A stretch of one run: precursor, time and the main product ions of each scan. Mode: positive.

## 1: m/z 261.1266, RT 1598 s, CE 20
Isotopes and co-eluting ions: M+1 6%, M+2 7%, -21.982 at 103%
m/z | height
41.0379 | 999
53.9379 | 859
86.9265 | 158
129.1585 | 158
164.9169 | 824
164.9624 | 579
165.0333 | 683
166.0144 | 508
210.0926 | 158
241.8802 | 158
249.2094 | 158
261.1245 | 876

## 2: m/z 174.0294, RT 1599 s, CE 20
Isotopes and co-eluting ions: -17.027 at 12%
m/z | height
40.7434 | 346
42.2744 | 346
43.3522 | 346
44.4603 | 346
52.8001 | 346
58.9674 | 346
71.2358 | 346
71.9516 | 999
79.3950 | 346
83.6635 | 346
93.6046 | 346
129.2407 | 346
139.4739 | 346
148.5259 | 346
169.6549 | 346
170.1138 | 346

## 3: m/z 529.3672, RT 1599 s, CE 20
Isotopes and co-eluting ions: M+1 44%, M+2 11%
m/z | height
45.0323 | 999
54.8944 | 86
115.1154 | 86
121.0578 | 228
132.0323 | 86
168.0863 | 86
184.7961 | 86
207.1350 | 342
304.8828 | 266
327.6763 | 86
364.2410 | 86
374.7790 | 86
391.4146 | 86
392.1364 | 86
397.1320 | 86
415.6601 | 86
427.8216 | 371
503.3473 | 295

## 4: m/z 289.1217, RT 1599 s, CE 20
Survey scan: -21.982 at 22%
m/z | height
58.0634 | 740
133.9623 | 999
158.0047 | 155
158.0522 | 155
168.9556 | 896
172.0091 | 810
179.0849 | 155
184.8345 | 155
192.9734 | 344
223.0204 | 155
271.2528 | 155
284.3024 | 155

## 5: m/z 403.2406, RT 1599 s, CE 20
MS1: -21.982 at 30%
m/z | height
57.0105 | 152
61.8884 | 152
100.0987 | 152
113.0305 | 152
136.9683 | 152
145.1265 | 152
161.8688 | 152
190.8487 | 152
195.1633 | 152
207.0984 | 152
219.9305 | 152
232.9172 | 999
252.9333 | 576
256.0399 | 559
272.1855 | 152
281.1865 | 152
287.8030 | 948
301.0237 | 305

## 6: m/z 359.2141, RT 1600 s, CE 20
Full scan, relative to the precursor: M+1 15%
m/z | height
40.0452 | 176
133.8445 | 176
206.9044 | 842
241.9975 | 999
246.9592 | 176
296.0014 | 176
301.1288 | 176
313.1906 | 176
332.3073 | 176
337.7271 | 176
359.2170 | 529

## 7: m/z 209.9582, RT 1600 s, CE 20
m/z | height
53.0470 | 999
60.9831 | 919
81.9245 | 145
123.1149 | 145
132.9006 | 532
176.1857 | 145

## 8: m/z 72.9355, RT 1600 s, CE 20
m/z | height
40.9544 | 999
56.3184 | 999
61.5304 | 999

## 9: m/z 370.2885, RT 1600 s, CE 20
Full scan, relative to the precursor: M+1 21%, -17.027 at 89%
m/z | height
53.0425 | 559
57.0708 | 344
61.0393 | 999
121.0617 | 569
147.1153 | 559
153.1742 | 97
203.1750 | 419
204.9084 | 193
227.1274 | 322
228.1303 | 354
243.8593 | 612
284.9176 | 97
298.2338 | 97

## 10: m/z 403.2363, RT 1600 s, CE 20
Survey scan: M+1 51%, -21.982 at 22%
m/z | height
62.9688 | 100
81.9814 | 100
89.9414 | 100
172.9300 | 422
175.0282 | 621
184.0465 | 255
202.0544 | 433
220.2663 | 100
276.7474 | 100
298.8421 | 100
305.8872 | 289
328.1943 | 100
337.0689 | 100
362.9465 | 511
403.2350 | 999

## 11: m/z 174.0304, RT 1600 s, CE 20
m/z | height
42.0621 | 999
53.8929 | 999
55.9146 | 999
65.9569 | 999
105.0392 | 999
113.8642 | 999
124.1039 | 999
144.1605 | 999

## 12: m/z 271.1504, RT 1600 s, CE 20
m/z | height
45.0345 | 666
46.9346 | 130
49.0676 | 130
55.9345 | 521
70.9546 | 348
71.0831 | 753
133.0820 | 999
140.0834 | 130
149.9887 | 565
151.9977 | 130
177.9134 | 405
182.8991 | 608
205.2141 | 130

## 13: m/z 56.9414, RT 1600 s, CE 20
m/z | height
55.0809 | 562
56.9404 | 999

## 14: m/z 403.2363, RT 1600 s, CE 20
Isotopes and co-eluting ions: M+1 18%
m/z | height
46.9819 | 183
62.0354 | 999
88.9930 | 183
104.8846 | 183
113.1325 | 183
125.1497 | 183
178.8831 | 183
206.8339 | 183
208.9051 | 183
245.2357 | 183
283.6985 | 183
310.8252 | 183
315.7296 | 183
325.7671 | 183
328.7070 | 183
335.1153 | 183
368.7906 | 183
382.7318 | 183

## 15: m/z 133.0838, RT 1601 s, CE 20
m/z | height
43.5179 | 999
46.4181 | 999
69.2899 | 999
85.6184 | 999
116.5227 | 999

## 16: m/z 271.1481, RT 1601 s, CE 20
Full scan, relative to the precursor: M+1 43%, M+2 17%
m/z | height
52.9006 | 152
55.9333 | 830
58.0644 | 999
72.9371 | 677
144.0587 | 152
160.8105 | 576
169.0800 | 694

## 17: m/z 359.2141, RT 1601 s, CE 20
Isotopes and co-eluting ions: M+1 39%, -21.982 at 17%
m/z | height
57.0761 | 726
58.9710 | 117
71.0834 | 999
119.0198 | 117
216.2192 | 117
222.8730 | 324
229.1458 | 117
236.8480 | 182
270.0479 | 117
301.0748 | 415
336.9592 | 117
348.4108 | 117

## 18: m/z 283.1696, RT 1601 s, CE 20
m/z | height
45.0336 | 806
45.0451 | 693
45.8810 | 114
55.0528 | 693
57.0688 | 363
69.0702 | 636
81.0688 | 545
82.0708 | 545
84.0865 | 340
89.0375 | 102
98.9524 | 511
133.0823 | 579
180.9980 | 329
192.9326 | 772
247.2369 | 999

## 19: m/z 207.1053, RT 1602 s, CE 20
m/z | height
59.0481 | 999
64.9295 | 225
70.9670 | 874
108.8719 | 225
189.8772 | 225

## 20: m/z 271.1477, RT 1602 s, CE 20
m/z | height
48.0774 | 200
51.9382 | 910
89.0968 | 200
98.9822 | 200
142.9365 | 200
195.9365 | 999
217.0242 | 200
226.1672 | 400
230.9767 | 200
233.8904 | 200
242.2029 | 200
265.2447 | 200

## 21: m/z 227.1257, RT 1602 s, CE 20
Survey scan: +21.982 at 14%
m/z | height
103.0257 | 999
153.1781 | 999
172.0710 | 999
188.9298 | 999
212.1158 | 999
220.7728 | 999

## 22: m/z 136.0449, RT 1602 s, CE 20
m/z | height
41.3638 | 999
49.6595 | 999
68.6464 | 999
68.7663 | 999
86.4582 | 999
90.1920 | 999
111.0905 | 999
117.0527 | 999

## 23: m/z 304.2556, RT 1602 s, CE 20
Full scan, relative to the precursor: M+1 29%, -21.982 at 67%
m/z | height
46.9335 | 128
49.0676 | 128
55.0529 | 814
118.9406 | 799
128.0019 | 856
129.9936 | 342
140.9254 | 628
167.1055 | 699
172.0383 | 614
189.8122 | 228
192.9000 | 657
210.8956 | 999
212.0426 | 128
230.8238 | 128
238.1401 | 128
258.0450 | 128
280.1490 | 128

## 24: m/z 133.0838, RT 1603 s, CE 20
m/z | height
47.6946 | 999
50.5227 | 999
52.1511 | 999
63.0487 | 999
64.1039 | 999
66.7147 | 999
69.0063 | 999
71.1376 | 999
74.3791 | 999
77.2502 | 999
82.4460 | 999
90.4788 | 999
98.9650 | 999
113.3633 | 999

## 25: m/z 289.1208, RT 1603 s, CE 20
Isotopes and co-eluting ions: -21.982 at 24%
m/z | height
161.9129 | 999
173.0786 | 118
177.0547 | 118
213.1242 | 118
228.0811 | 118
245.2554 | 118
248.0543 | 894

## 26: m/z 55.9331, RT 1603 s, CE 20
m/z | height
51.1953 | 209
55.9336 | 999

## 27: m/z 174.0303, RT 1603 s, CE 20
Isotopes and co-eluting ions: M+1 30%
m/z | height
51.0212 | 999
51.8994 | 166
56.9392 | 407
62.0939 | 166
171.0643 | 166

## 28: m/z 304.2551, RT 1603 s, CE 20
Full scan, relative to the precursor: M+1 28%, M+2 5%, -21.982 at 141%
m/z | height
41.0671 | 214
55.9331 | 595
59.0024 | 214
80.0841 | 214
96.1012 | 214
133.0980 | 999
159.0064 | 904
175.1400 | 214
178.8831 | 214
187.9303 | 880
223.0955 | 214
234.1212 | 214
249.0854 | 214
257.9822 | 761
261.0348 | 809
276.9667 | 785

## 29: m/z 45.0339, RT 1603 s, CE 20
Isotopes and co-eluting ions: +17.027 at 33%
m/z | height
42.0683 | 999

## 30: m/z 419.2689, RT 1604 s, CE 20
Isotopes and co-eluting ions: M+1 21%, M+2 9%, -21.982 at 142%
m/z | height
57.0697 | 329
69.0925 | 58
93.8587 | 58
110.1384 | 58
151.0458 | 58
159.9110 | 58
161.9868 | 303
170.8259 | 58
183.9680 | 58
195.2380 | 58
219.8023 | 58
244.1883 | 58
285.2679 | 206
286.1339 | 58
311.8604 | 193
358.9673 | 97
376.3384 | 64
419.2747 | 999

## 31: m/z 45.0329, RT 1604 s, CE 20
m/z | height
42.0132 | 999

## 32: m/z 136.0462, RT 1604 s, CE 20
m/z | height
62.8890 | 173
78.8693 | 173
81.0137 | 173
91.8745 | 173
95.0594 | 999
97.1022 | 173
118.8553 | 173

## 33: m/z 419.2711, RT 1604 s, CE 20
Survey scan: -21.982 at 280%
m/z | height
233.0451 | 72
267.2913 | 72
293.1312 | 354
297.9081 | 72
303.8512 | 403
352.6541 | 72
359.2109 | 314
361.2715 | 72
413.8866 | 169
417.7295 | 72
419.2695 | 999

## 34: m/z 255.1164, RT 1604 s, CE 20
m/z | height
44.0484 | 999
75.0938 | 230
82.0269 | 230
113.9627 | 743
159.0140 | 948
165.8985 | 819
195.0375 | 743
230.8238 | 230
240.7668 | 230

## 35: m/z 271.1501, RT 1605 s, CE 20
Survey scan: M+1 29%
m/z | height
42.9990 | 170
55.9346 | 923
69.0990 | 170
80.9446 | 603
93.0670 | 773
99.9459 | 999
114.8626 | 170
132.9006 | 565
153.0148 | 170
183.9026 | 754
204.0627 | 641
210.7994 | 170
211.9324 | 811
240.9716 | 659
246.9270 | 170
257.8834 | 170
258.8636 | 170

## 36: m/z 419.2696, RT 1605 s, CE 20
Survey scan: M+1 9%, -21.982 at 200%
m/z | height
67.0540 | 31
156.8688 | 31
181.9229 | 31
198.0193 | 31
235.0095 | 31
276.8913 | 144
279.1792 | 31
314.9171 | 124
320.8329 | 31
322.8687 | 31
349.1622 | 31
358.8691 | 62
359.2102 | 89
384.0120 | 31
394.3618 | 31
397.1634 | 31
419.2714 | 999

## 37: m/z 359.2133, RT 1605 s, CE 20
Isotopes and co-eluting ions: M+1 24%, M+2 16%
m/z | height
87.0672 | 152
110.0444 | 152
110.9845 | 152
132.9008 | 559
149.9021 | 914
174.8697 | 152
192.2409 | 152
195.0623 | 152
208.9051 | 152
233.9481 | 152
237.8103 | 152
239.2279 | 152
245.1126 | 152
267.8873 | 999
271.9968 | 339

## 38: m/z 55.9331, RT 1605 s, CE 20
m/z | height
41.2587 | 147
43.3191 | 147
44.2927 | 147
47.9816 | 147
49.3477 | 147
53.1295 | 147
55.9332 | 999

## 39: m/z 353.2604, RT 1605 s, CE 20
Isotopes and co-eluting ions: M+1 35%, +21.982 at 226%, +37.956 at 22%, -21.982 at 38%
m/z | height
89.0850 | 999
106.1018 | 999
145.8564 | 999
167.1096 | 999
199.0691 | 999
220.1567 | 999
223.1706 | 999
231.1104 | 999
239.7728 | 999
267.8878 | 999
283.6879 | 999
299.2117 | 999
325.1972 | 999
347.1914 | 999
348.3169 | 999

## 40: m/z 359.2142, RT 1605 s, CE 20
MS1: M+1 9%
m/z | height
57.0697 | 874
111.1038 | 187
139.0940 | 645
140.9294 | 520
186.0314 | 999
221.1466 | 187
265.1577 | 187
266.8413 | 791
273.9672 | 187
301.1288 | 187
327.9722 | 187
345.0393 | 187

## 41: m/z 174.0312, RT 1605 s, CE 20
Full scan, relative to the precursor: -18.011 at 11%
m/z | height
45.7778 | 999
50.4513 | 999
55.1264 | 999
61.0284 | 999
64.2953 | 999
78.9922 | 999
98.4949 | 999
105.3487 | 999
133.3939 | 999
139.6670 | 999
158.4951 | 999
160.4004 | 999

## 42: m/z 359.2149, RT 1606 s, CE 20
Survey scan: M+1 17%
m/z | height
48.0055 | 225
62.0443 | 225
67.0572 | 300
85.8950 | 225
134.1356 | 225
178.8662 | 225
206.1744 | 225
220.8922 | 724
235.8534 | 549
244.7805 | 225
255.8430 | 225
286.7351 | 225
301.0745 | 999
314.7864 | 225
325.2964 | 225
328.2427 | 225
359.2122 | 674

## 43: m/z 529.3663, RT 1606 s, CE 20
m/z | height
45.0365 | 649
67.0322 | 150
80.9911 | 150
143.0267 | 150
143.1809 | 150
197.1533 | 150
206.1563 | 150
271.1492 | 999
299.1030 | 150
311.8485 | 150
365.6823 | 150
377.9012 | 150
427.8967 | 150
454.8112 | 500
458.8119 | 150
477.9204 | 150
495.9967 | 150
512.6133 | 150

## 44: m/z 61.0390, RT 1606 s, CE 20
m/z | height
41.6879 | 999

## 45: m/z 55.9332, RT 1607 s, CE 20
m/z | height
42.3296 | 191
50.0624 | 191
55.9345 | 999

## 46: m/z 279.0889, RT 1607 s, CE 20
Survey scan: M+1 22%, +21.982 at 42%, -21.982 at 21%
m/z | height
42.9887 | 77
48.9620 | 77
55.0436 | 77
55.9332 | 999
96.9764 | 418
115.9394 | 273
118.9426 | 393
129.0687 | 290
142.8200 | 77
142.9778 | 307
148.9878 | 205
158.9696 | 598
160.9618 | 222
160.9876 | 418
162.9426 | 273
162.9683 | 299
177.9659 | 410
265.0111 | 393

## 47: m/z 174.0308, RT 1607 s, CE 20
m/z | height
53.8560 | 999
60.7047 | 999
69.0324 | 999
86.9235 | 999
90.1442 | 999
119.5073 | 999
155.7370 | 999
168.7227 | 999
169.5444 | 999
170.5076 | 999

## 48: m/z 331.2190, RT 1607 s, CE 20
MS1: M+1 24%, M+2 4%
m/z | height
48.0534 | 195
57.0690 | 999
115.9620 | 912
132.9009 | 673
149.9060 | 825
168.9213 | 608
168.9841 | 195
173.7906 | 195
174.0066 | 847
210.0003 | 239
212.9960 | 782
228.9781 | 282
250.9413 | 999
262.0292 | 195
272.9661 | 673
277.7524 | 195

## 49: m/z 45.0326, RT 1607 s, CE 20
m/z | height
44.0121 | 999

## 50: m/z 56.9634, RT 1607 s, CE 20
m/z | height
47.4604 | 428
50.8204 | 428
50.8809 | 428
56.9652 | 999

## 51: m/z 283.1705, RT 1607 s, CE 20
m/z | height
41.0377 | 133
43.0226 | 213
43.0538 | 244
45.0321 | 999
55.0530 | 235
57.0697 | 200
81.0675 | 191
85.1001 | 346
158.8277 | 40
161.6289 | 40
181.7703 | 40
205.1914 | 178
246.6703 | 44
260.7531 | 178

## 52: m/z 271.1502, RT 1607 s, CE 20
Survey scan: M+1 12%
m/z | height
45.0332 | 999
55.9438 | 333
91.8974 | 466
125.9440 | 853
150.9333 | 559
171.8072 | 120
172.0875 | 120
175.8521 | 120
200.2550 | 120
208.9937 | 120
219.1876 | 120
231.0340 | 120
256.7469 | 266
258.8839 | 120

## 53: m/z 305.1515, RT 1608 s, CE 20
m/z | height
116.0753 | 237
124.0619 | 237
140.9604 | 999
175.9480 | 237
206.8022 | 237
264.7688 | 237
305.1509 | 605

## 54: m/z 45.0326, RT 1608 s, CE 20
m/z | height
40.7976 | 999

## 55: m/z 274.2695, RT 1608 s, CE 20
m/z | height
41.0691 | 106
41.9704 | 106
58.9155 | 106
66.9305 | 106
67.0128 | 106
75.8941 | 106
158.9706 | 306
174.9858 | 364
183.1290 | 106
255.2703 | 670
274.2690 | 999

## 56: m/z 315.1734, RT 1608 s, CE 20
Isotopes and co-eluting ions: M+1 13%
m/z | height
53.9411 | 509
55.9898 | 176
141.8263 | 176
167.0061 | 588
168.9964 | 176
185.1082 | 176
244.1539 | 176
253.0951 | 176
256.2607 | 999
295.1394 | 176

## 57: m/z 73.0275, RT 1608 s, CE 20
m/z | height
48.6469 | 281
54.1609 | 281
55.9379 | 749
57.9327 | 999
58.3979 | 281
58.6865 | 281
65.2643 | 281
69.5584 | 281
70.7273 | 281

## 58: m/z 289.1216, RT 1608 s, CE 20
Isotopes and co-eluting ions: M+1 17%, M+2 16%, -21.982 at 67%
m/z | height
52.0603 | 209
65.9569 | 209
70.9413 | 767
72.9342 | 418
88.1234 | 209
127.0415 | 999
150.9130 | 720
169.9851 | 859
170.9166 | 859
171.9391 | 209
202.8971 | 209
222.2699 | 209
227.2274 | 209
259.1520 | 209
264.9121 | 349
285.6875 | 209
289.1219 | 418

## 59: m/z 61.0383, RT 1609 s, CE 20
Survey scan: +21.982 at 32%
m/z | height
42.7006 | 999
43.0959 | 999
54.7455 | 999
59.2296 | 999

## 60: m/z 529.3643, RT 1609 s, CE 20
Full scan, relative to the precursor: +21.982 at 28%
m/z | height
45.0331 | 999
57.0046 | 173
93.0685 | 807
107.9326 | 173
121.8763 | 173
149.0934 | 960
178.0600 | 173
193.7956 | 173
254.8663 | 461
288.0727 | 173
288.9484 | 173
402.2350 | 192
441.3167 | 653
486.3479 | 365
525.5618 | 173

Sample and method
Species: Homo sapiens
Acquired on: Bruker TIMS tof MS
Extract: untreated raw urine
Material: urine
Sample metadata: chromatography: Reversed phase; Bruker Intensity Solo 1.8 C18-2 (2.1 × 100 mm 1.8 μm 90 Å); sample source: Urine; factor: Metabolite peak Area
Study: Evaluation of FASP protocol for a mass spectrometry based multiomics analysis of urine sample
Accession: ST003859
